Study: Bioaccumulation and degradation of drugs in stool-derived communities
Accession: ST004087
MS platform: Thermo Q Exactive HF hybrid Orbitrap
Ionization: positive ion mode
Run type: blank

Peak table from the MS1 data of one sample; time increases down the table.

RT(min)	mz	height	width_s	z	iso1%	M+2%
2.15	536.1657	5.6e4	23	-	-	-
2.15	319.8888	5.5e4	15	-	-	-
2.15	97.0652	5.2e4	10	-	-	-
2.15	245.1863	4.6e4	3	-	-	-
2.15	538.5391	4.1e4	14	-	-	-
2.15	178.0864	2.9e4	2	-	-	-
2.15	77.0395	1.4e5	5	-	-	-
2.15	117.1138	6.8e4	7	-	-	-
2.15	142.9622	6.5e4	17	-	-	-
2.15	133.9271	6.5e4	27	-	-	-
2.15	213.2147	4.6e4	24	-	-	-
2.16	132.1088	9.0e4	5	-	-	-
2.16	595.5885	5.3e4	10	-	-	-
2.16	79.0233	4.6e4	4	-	-	-
2.16	199.1444	4.2e4	3	-	-	-
2.17	179.0638	9.0e4	8	-	-	-
2.17	76.0762	8.6e4	2	-	-	-
2.17	112.0509	7.1e4	30	-	-	-
2.17	295.8709	6.9e4	20	-	-	-
2.17	134.0450	3.8e4	6	-	-	-
2.17	176.9527	3.5e4	3	-	-	-
2.18	84.0813	6.7e5	5	-	-	-
2.18	214.1012	2.1e5	5	-	-	-
2.18	198.1769	1.4e5	5	-	-	-
2.18	193.9304	6.2e4	13	-	-	-
2.18	153.0909	5.2e4	9	-	-	-
2.18	160.0230	5.0e4	13	-	-	-
2.18	195.1130	5.0e4	6	-	-	-
2.18	102.0747	4.0e4	7	-	-	-
2.18	105.0339	3.8e4	2	-	-	-
2.18	277.8605	7.2e4	22	-	-	-
2.18	332.8933	5.9e4	9	-	-	-
2.18	98.9846	5.1e4	10	-	-	-
2.18	478.8230	4.9e4	5	-	-	-
2.18	198.2368	3.8e4	16	-	-	-
2.18	309.8591	3.3e4	2	-	-	-
2.19	345.8479	8.8e4	14	-	-	-
2.19	171.9596	5.4e4	7	-	-	-
2.19	294.2067	4.1e4	6	-	-	-
2.19	130.0654	3.1e4	4	-	-	-
2.19	105.0743	3.0e4	3	-	-	-
2.20	174.9534	4.4e5	17	-	-	-
2.20	199.9175	8.1e4	2	-	-	-
2.20	227.1392	5.8e4	19	-	-	-
2.20	185.1287	4.7e4	5	-	-	-
2.20	149.9405	4.3e4	5	-	-	-
2.20	122.0814	4.0e4	5	-	-	-
2.20	304.8218	3.3e4	2	-	-	-
2.20	213.9831	3.0e5	15	-	-	-
2.20	308.8581	2.9e5	6	-	-	-
2.20	131.9299	1.7e5	11	-	-	-
2.20	310.8551	1.5e5	3	-	-	-
2.20	215.9799	1.0e5	4	-	-	-
2.20	170.9612	9.8e4	13	-	-	-
2.20	196.1189	8.2e4	30	-	-	-
2.20	197.1674	6.2e4	5	-	-	-
2.20	335.8191	5.2e4	5	-	-	-
2.20	221.1385	3.8e4	9	-	-	-
2.20	152.0560	3.5e4	5	-	-	-
2.21	300.8266	8.2e4	4	-	-	-
2.21	214.1503	7.1e4	2	-	-	-
2.21	190.9670	6.5e4	23	-	-	-
2.21	362.8269	6.4e4	4	-	-	-
2.21	245.1862	5.3e4	23	-	-	-
2.21	151.0868	5.2e4	15	-	-	-
2.21	312.8539	5.2e4	6	-	-	-
2.21	178.0356	5.0e4	13	-	-	-
2.21	174.0552	4.2e4	7	-	-	-
2.21	339.8573	4.1e4	2	-	-	-
2.21	173.9566	4.0e4	5	-	-	-
2.21	191.0817	4.0e4	9	-	-	-
2.21	167.1544	3.8e4	8	-	-	-
2.21	177.1486	3.2e4	5	-	-	-
2.22	129.0409	2.2e5	2	-	-	-
2.22	358.7854	8.4e4	3	-	-	-
2.22	194.0814	7.9e4	15	-	-	-
2.22	298.8294	7.6e4	5	-	-	-
2.22	360.7830	5.6e4	3	-	-	-
2.22	131.0898	4.7e4	13	-	-	-
2.22	356.2796	4.2e4	8	-	-	-
2.22	209.0922	4.1e4	13	-	-	-
2.22	112.0397	3.9e4	5	-	-	-
2.22	205.8626	3.8e4	4	-	-	-
2.22	179.1432	3.5e4	6	-	-	-
2.22	138.1026	2.9e4	3	-	-	-
2.22	353.8298	2.2e5	3	-	-	-
2.22	351.8327	1.7e5	3	-	-	-
2.22	189.8886	1.2e5	4	-	-	-
2.22	312.8030	1.2e5	2	-	-	-
2.22	365.8063	1.0e5	2	-	-	-
2.22	360.8297	9.5e4	4	-	-	-
2.22	251.8890	6.8e4	5	-	-	-
2.22	314.8005	6.5e4	2	-	-	-
2.22	240.1233	6.3e4	3	-	-	-
2.22	372.7605	6.3e4	2	-	-	-
2.22	79.9902	6.2e4	8	-	-	-
2.22	270.9335	5.9e4	4	-	-	-
2.22	244.1912	4.2e4	3	-	-	-
2.22	163.1244	3.3e4	6	-	-	-
2.22	80.0211	2.9e4	2	-	-	-
